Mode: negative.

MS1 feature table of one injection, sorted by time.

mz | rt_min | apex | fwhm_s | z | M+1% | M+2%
1547.469 | 2.00 | 8.1e0 | 6 | - | - | -
550.967 | 2.00 | 6.1e0 | 4 | - | - | -
369.150 | 2.00 | 3.0e0 | 4 | - | - | -
548.970 | 2.00 | 2.9e1 | 4 | - | - | -
116.925 | 2.00 | 9.7e0 | 5 | - | - | -
1062.232 | 2.01 | 1.2e1 | 5 | - | - | -
358.027 | 2.03 | 4.3e1 | 5 | - | - | -
134.865 | 2.03 | 1.0e1 | 3 | - | - | -
565.050 | 2.04 | 1.5e1 | 3 | - | - | -
969.277 | 2.04 | 5.1e0 | 3 | - | - | -
133.050 | 2.05 | 2.6e1 | 4 | - | - | -
178.974 | 2.05 | 5.9e0 | 9 | - | - | -
926.765 | 2.05 | 6.1e0 | 6 | - | - | -
132.870 | 2.06 | 8.1e0 | 7 | - | - | -
113.026 | 2.06 | 6.1e0 | 5 | - | - | -
102.949 | 2.07 | 1.4e1 | 5 | - | - | -
1079.320 | 2.07 | 9.1e0 | 5 | - | - | -
306.075 | 2.09 | 2.1e1 | 7 | - | - | -
1079.304 | 2.09 | 1.4e1 | 4 | - | - | -
143.038 | 2.09 | 3.0e0 | 5 | - | - | -
137.008 | 2.10 | 4.7e1 | 23 | - | - | -
116.929 | 2.11 | 1.1e1 | 11 | - | - | -
1325.415 | 2.11 | 1.3e1 | 3 | - | - | -
118.995 | 2.11 | 8.1e0 | 4 | - | - | -
1323.400 | 2.12 | 4.9e1 | 3 | - | - | -
658.094 | 2.12 | 1.3e1 | 4 | - | - | -
161.042 | 2.13 | 8.1e0 | 4 | - | - | -
172.051 | 2.13 | 4.1e0 | 4 | - | - | -
612.130 | 2.15 | 2.3e1 | 8 | - | - | -
134.865 | 2.15 | 7.1e0 | 4 | - | - | -
116.925 | 2.16 | 1.4e1 | 7 | - | - | -
534.092 | 2.16 | 4.8e1 | 3 | - | - | -
146.942 | 2.16 | 9.1e0 | 4 | - | - | -
779.240 | 2.17 | 2.4e1 | 2 | - | - | -
102.945 | 2.18 | 1.5e1 | 6 | - | - | -
113.024 | 2.19 | 7.1e0 | 7 | - | - | -
134.986 | 2.19 | 6.1e0 | 4 | - | - | -
183.013 | 2.21 | 1.9e1 | 8 | - | - | -
397.036 | 2.22 | 1.7e1 | 2 | - | - | -
101.024 | 2.22 | 1.0e1 | 3 | - | - | -
